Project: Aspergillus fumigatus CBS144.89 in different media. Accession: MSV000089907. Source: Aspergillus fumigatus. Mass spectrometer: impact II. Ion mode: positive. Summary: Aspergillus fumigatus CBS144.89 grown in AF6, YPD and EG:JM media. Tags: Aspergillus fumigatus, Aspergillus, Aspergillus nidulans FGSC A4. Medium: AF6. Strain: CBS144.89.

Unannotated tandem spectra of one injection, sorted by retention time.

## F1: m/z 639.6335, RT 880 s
127.0883 (15)
133.0445 (53)
135.0410 (20)
149.0419 (29)
157.1353 (20)
158.1415 (15)
171.1501 (33)
181.1913 (17)
241.2293 (15)
295.2783 (15)
296.2820 (16)
311.1599 (16)
311.3117 (97)
312.3159 (15)
313.2719 (30)
314.2729 (15)
329.3224 (100)
330.3273 (37)
375.7897 (15)
507.3173 (19)
605.4243 (31)
639.6312 (26)

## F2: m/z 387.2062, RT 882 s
129.0484 (75)
147.0603 (25)
149.0197 (100)
155.9828 (24)
167.0297 (30)
226.0624 (23)
241.1755 (33)
253.9564 (24)
259.1875 (32)
265.8588 (47)
302.8120 (25)
306.7965 (27)
310.1587 (72)
329.8076 (28)
345.8195 (28)
346.1317 (27)
347.8184 (26)
348.8189 (23)
369.1949 (33)
371.2274 (61)
372.2304 (23)
385.2917 (29)

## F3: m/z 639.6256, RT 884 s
210.0841 (2)
287.8581 (1)
311.3105 (12)
311.8611 (1)
312.3137 (4)
313.2745 (2)
329.3253 (7)
338.1877 (2)
371.3141 (3)
387.3148 (4)
412.7774 (1)
507.3186 (3)
508.3197 (2)
566.6501 (1)
577.1501 (2)
578.7363 (2)
596.1489 (1)
605.4286 (6)
606.4307 (4)
607.4280 (3)
616.9778 (2)
639.6314 (100)

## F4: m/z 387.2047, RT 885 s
129.0469 (22)
133.9204 (24)
139.0163 (15)
149.0184 (100)
157.0950 (15)
160.9839 (17)
169.9971 (32)
173.9806 (29)
185.8885 (21)
201.1579 (18)
201.8601 (15)
201.8835 (15)
207.0300 (21)
215.7889 (20)
224.8302 (19)
234.7643 (16)
242.8397 (34)
258.8609 (17)
265.8558 (28)
291.8579 (17)
315.8532 (23)
322.9894 (16)

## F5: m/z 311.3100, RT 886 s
185.8884 (78)
203.9007 (35)
221.8523 (41)
221.9119 (63)
223.8458 (43)
224.8308 (41)
225.8488 (36)
226.8272 (72)
227.8796 (32)
232.7663 (36)
239.8608 (36)
242.8429 (58)
254.8654 (100)
256.2610 (41)
265.8579 (81)
272.0294 (42)
272.8773 (69)
277.2137 (44)
279.2285 (56)
280.2343 (34)
283.8671 (58)
285.8674 (33)

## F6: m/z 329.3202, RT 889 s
144.9523 (14)
155.1024 (14)
207.8265 (18)
217.8561 (18)
235.8345 (13)
235.8662 (15)
243.8800 (16)
244.7931 (100)
246.7935 (13)
248.8317 (18)
254.8646 (34)
255.8289 (14)
255.8658 (18)
262.0019 (14)
262.8051 (84)
266.8677 (18)
272.8749 (25)
277.8344 (18)
280.8170 (26)
282.2751 (19)
285.2767 (53)
290.8558 (23)

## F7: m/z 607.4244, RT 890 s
310.1576 (100)
311.1604 (20)
355.0673 (47)
410.0884 (15)
444.2545 (15)
465.8669 (12)
486.1207 (12)
498.9756 (13)
499.1410 (12)
504.6949 (13)
522.7572 (14)
533.1420 (14)
545.0833 (14)
546.6847 (16)
551.1097 (23)
566.4050 (17)
567.4048 (16)
569.1146 (17)
570.7136 (19)
584.4149 (23)
602.4203 (35)
603.4276 (28)

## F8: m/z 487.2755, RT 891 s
159.9637 (53)
169.9985 (54)
184.0131 (56)
198.0295 (74)
202.9522 (34)
207.0292 (34)
212.0457 (99)
226.0630 (42)
240.0774 (100)
254.0928 (62)
261.9928 (56)
268.1095 (63)
305.0324 (38)
307.1304 (34)
310.1577 (54)
317.0513 (41)
338.1903 (50)
359.7264 (35)
369.1947 (40)
387.1647 (91)
388.1655 (38)
433.2512 (34)

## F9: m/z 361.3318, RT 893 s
151.0921 (9)
195.9553 (8)
235.9656 (7)
239.9662 (11)
241.9606 (10)
244.0354 (7)
273.8378 (12)
275.8868 (12)
277.7892 (8)
283.8671 (7)
285.8636 (12)
293.8961 (7)
300.8691 (11)
301.8356 (13)
302.8312 (8)
303.8323 (8)
304.9010 (9)
315.8655 (8)
319.8540 (8)
319.8840 (7)
325.2905 (19)
358.9787 (100)

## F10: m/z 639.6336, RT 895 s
133.0450 (36)
135.0226 (33)
149.0397 (33)
157.1358 (20)
167.0496 (23)
171.1506 (63)
217.1941 (21)
227.2158 (35)
283.2780 (23)
295.2803 (25)
309.2955 (27)
311.3112 (79)
312.3107 (51)
313.2878 (26)
329.3221 (100)
331.3058 (26)
339.1946 (21)
357.2082 (25)
371.3112 (22)
387.3090 (33)
508.3149 (21)
605.4307 (35)

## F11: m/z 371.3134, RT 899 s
113.9581 (76)
127.9866 (45)
142.0024 (60)
155.9810 (78)
169.9970 (100)
174.9463 (94)
190.8689 (58)
192.9567 (58)
198.0300 (53)
202.9528 (68)
207.9787 (41)
210.0019 (75)
217.8555 (58)
224.8290 (89)
235.8327 (84)
239.8589 (55)
242.8568 (43)
244.7915 (45)
247.2037 (43)
253.9952 (98)
255.8303 (41)
262.8636 (45)

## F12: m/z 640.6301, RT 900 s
119.0300 (34)
133.0442 (84)
134.0453 (22)
135.0233 (24)
149.0396 (41)
171.1505 (22)
175.1448 (19)
185.1657 (21)
196.9366 (19)
213.1978 (21)
241.2311 (29)
245.2258 (23)
255.2467 (39)
309.1475 (31)
309.2932 (41)
310.1550 (19)
311.3115 (87)
312.3138 (51)
313.2888 (23)
329.3224 (100)
330.3246 (52)
422.7875 (20)

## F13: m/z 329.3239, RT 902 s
160.9860 (64)
162.8267 (100)
180.8623 (67)
182.8360 (86)
184.8590 (50)
188.8732 (49)
189.8609 (86)
189.9562 (47)
190.8681 (58)
190.9278 (50)
197.1275 (51)
200.8656 (45)
209.8256 (75)
209.8668 (66)
214.8821 (50)
235.8320 (54)
243.8505 (46)
246.8994 (52)
250.8279 (64)
258.8625 (62)
262.8022 (81)
270.2759 (54)

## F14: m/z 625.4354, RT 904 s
310.1619 (47)
371.1011 (63)
371.1767 (30)
371.9085 (28)
372.1012 (41)
373.0949 (30)
474.7533 (29)
490.0663 (29)
507.3136 (31)
509.7452 (30)
517.0546 (43)
523.6734 (30)
550.5121 (30)
551.6845 (29)
568.1018 (35)
583.4210 (45)
583.7770 (35)
585.6554 (30)
605.4322 (100)
606.4342 (89)
607.4271 (56)
625.4399 (71)

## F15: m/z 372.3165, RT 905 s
129.0490 (56)
155.9852 (42)
184.0132 (98)
198.0291 (44)
212.0467 (76)
215.9729 (84)
226.0607 (88)
240.0778 (100)
252.0784 (29)
253.9939 (64)
254.0932 (54)
255.8293 (79)
280.8122 (30)
282.1260 (28)
286.8601 (29)
295.1922 (31)
296.8873 (29)
311.8658 (32)
331.2150 (30)
368.3893 (47)
369.3884 (42)
370.3494 (37)

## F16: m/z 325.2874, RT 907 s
174.9880 (17)
176.9858 (13)
183.0964 (27)
203.8997 (14)
234.8598 (13)
242.7973 (51)
244.7943 (34)
246.7904 (14)
260.8073 (27)
262.8051 (29)
264.0003 (14)
267.2663 (21)
279.0907 (49)
283.8240 (53)
285.2758 (100)
285.8221 (21)
289.1990 (14)
293.8961 (13)
301.8322 (13)
307.2080 (13)
311.3065 (15)
325.2899 (82)

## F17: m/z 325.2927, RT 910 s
133.0944 (24)
142.9726 (23)
162.8280 (38)
172.8560 (68)
173.0091 (29)
184.8582 (23)
189.8583 (26)
189.9933 (25)
190.8349 (49)
190.8695 (30)
196.0131 (25)
197.8891 (39)
203.8992 (24)
208.9595 (41)
213.8676 (22)
217.8538 (23)
242.7958 (54)
244.7921 (37)
261.1268 (26)
262.8051 (32)
279.0923 (100)
280.0920 (29)

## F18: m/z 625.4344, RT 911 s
221.0818 (31)
255.2429 (28)
297.0826 (50)
371.0992 (100)
417.9391 (37)
445.7812 (30)
490.0542 (30)
522.0944 (24)
533.8593 (43)
545.1087 (24)
548.0556 (24)
557.0104 (26)
584.9781 (42)
587.1490 (24)
588.0629 (25)
589.1707 (30)
605.4288 (41)
606.4256 (57)
607.4297 (34)
622.0326 (49)
623.4499 (34)
625.4382 (51)

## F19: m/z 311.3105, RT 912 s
116.0469 (75)
121.0981 (55)
139.9868 (38)
145.9243 (41)
149.0198 (48)
149.9352 (48)
150.9766 (41)
155.9807 (41)
162.8254 (40)
162.9290 (42)
164.8673 (100)
165.9430 (46)
168.8617 (58)
172.8589 (71)
183.9761 (46)
192.8336 (41)
203.9011 (47)
214.8916 (44)
232.7669 (53)
250.8960 (58)
256.2581 (78)
279.2315 (39)

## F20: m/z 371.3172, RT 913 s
111.0392 (52)
140.0247 (41)
141.9648 (56)
154.9763 (40)
167.9825 (40)
169.9986 (65)
174.9453 (89)
192.9566 (40)
198.0288 (92)
202.9514 (100)
203.8555 (55)
205.0943 (36)
215.9732 (87)
228.1264 (52)
234.8566 (39)
240.9205 (38)
242.7967 (57)
242.9113 (38)
248.8302 (39)
253.8378 (43)
256.2610 (55)
265.0829 (38)

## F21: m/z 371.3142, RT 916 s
121.0602 (55)
127.9863 (84)
129.0493 (58)
141.9533 (58)
152.9175 (43)
159.9756 (48)
165.0835 (41)
166.0864 (38)
169.9980 (100)
198.0281 (64)
202.9535 (49)
210.0061 (41)
219.8504 (47)
224.8633 (39)
245.7881 (38)
252.8186 (41)
253.9989 (43)
260.8718 (42)
263.8260 (57)
273.8403 (38)
276.8736 (40)
368.3878 (97)

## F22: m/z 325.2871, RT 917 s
139.8616 (29)
155.1015 (34)
162.8272 (77)
164.8258 (57)
167.9128 (42)
167.9372 (32)
172.8569 (34)
185.8874 (32)
189.8605 (35)
190.8325 (43)
190.8683 (30)
203.8979 (36)
207.8727 (33)
208.9391 (30)
209.8269 (29)
211.9684 (29)
224.8279 (35)
225.8037 (51)
244.7951 (35)
262.8663 (31)
279.0911 (100)
280.0924 (54)

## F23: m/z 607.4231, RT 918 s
211.1402 (15)
250.9928 (12)
254.0948 (15)
310.1573 (100)
311.1594 (38)
314.0825 (12)
355.0691 (47)
370.1574 (17)
466.8922 (19)
489.7563 (15)
491.7944 (13)
507.1318 (16)
511.8578 (13)
524.1238 (14)
528.7791 (18)
529.7958 (13)
533.9168 (12)
566.4031 (31)
570.0396 (17)
573.9949 (12)
584.4105 (43)
602.4188 (38)

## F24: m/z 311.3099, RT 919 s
195.9538 (69)
203.8979 (24)
213.9643 (30)
221.8503 (28)
227.8338 (25)
229.1898 (24)
235.1649 (24)
247.1657 (29)
254.8681 (24)
254.8895 (34)
256.2603 (67)
258.8615 (26)
267.8534 (36)
271.2613 (33)
272.8771 (62)
275.1989 (28)
277.2136 (26)
279.2288 (100)
280.2301 (33)
286.9209 (23)
295.2250 (26)
309.1248 (24)

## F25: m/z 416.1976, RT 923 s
149.0182 (61)
194.1110 (27)
221.9142 (26)
225.0392 (39)
226.0594 (27)
271.1528 (100)
295.1938 (26)
306.8664 (27)
310.1568 (59)
310.8448 (26)
312.1722 (57)
313.1714 (40)
313.2042 (34)
330.8484 (34)
336.1746 (48)
338.1879 (66)
369.1991 (47)
373.1861 (32)
391.1980 (35)
397.2457 (34)
397.2975 (34)
413.2662 (43)

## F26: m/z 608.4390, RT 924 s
138.9925 (27)
169.9972 (69)
198.0265 (34)
202.0232 (28)
212.0448 (27)
241.0357 (24)
264.1532 (25)
264.9528 (31)
306.1496 (25)
309.1465 (27)
310.1580 (60)
311.1640 (100)
312.1637 (34)
329.1755 (30)
335.1877 (39)
355.0705 (24)
358.2071 (29)
404.9058 (24)
410.7794 (24)
418.0576 (33)
440.8139 (25)
441.1364 (30)

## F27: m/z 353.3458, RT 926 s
127.0883 (7)
157.1358 (5)
171.1515 (4)
185.1666 (5)
199.1838 (7)
213.1995 (4)
217.1947 (4)
227.2150 (5)
241.2307 (6)
259.2429 (5)
281.2626 (4)
291.0482 (5)
309.2954 (11)
310.2987 (4)
311.3109 (92)
312.3137 (24)
313.3118 (4)
329.3217 (100)
330.3251 (24)
331.3227 (6)
347.3330 (4)
353.3413 (13)

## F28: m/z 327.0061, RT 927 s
174.9874 (48)
176.9851 (20)
183.0979 (39)
187.1074 (14)
242.7980 (27)
243.8040 (13)
244.7939 (20)
245.7978 (14)
245.8515 (13)
252.9949 (19)
260.8083 (19)
267.2654 (18)
279.0905 (52)
283.8244 (22)
285.2760 (77)
285.8222 (26)
286.2797 (18)
287.2827 (17)
288.8272 (14)
289.1976 (17)
309.2217 (18)
325.2902 (100)

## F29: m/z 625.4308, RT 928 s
369.9394 (23)
371.1021 (100)
430.9255 (26)
445.1229 (22)
450.7909 (29)
489.0707 (24)
507.3217 (63)
508.3274 (22)
515.9106 (22)
545.0710 (24)
566.6073 (23)
567.8635 (30)
570.7964 (24)
575.6315 (22)
584.6892 (23)
592.9244 (23)
601.2968 (24)
605.0850 (26)
605.4280 (85)
606.4295 (44)
623.4373 (28)
625.4377 (38)

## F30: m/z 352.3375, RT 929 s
143.9241 (46)
151.0900 (62)
161.1275 (42)
169.0122 (53)
172.8562 (76)
191.9927 (52)
200.8239 (41)
200.8660 (60)
200.9831 (67)
203.9004 (65)
216.7970 (48)
216.9899 (80)
217.1951 (40)
218.8309 (41)
226.0236 (40)
227.1981 (100)
228.2002 (69)
232.7671 (64)
237.9953 (51)
243.2533 (52)
256.2589 (63)
313.2016 (51)
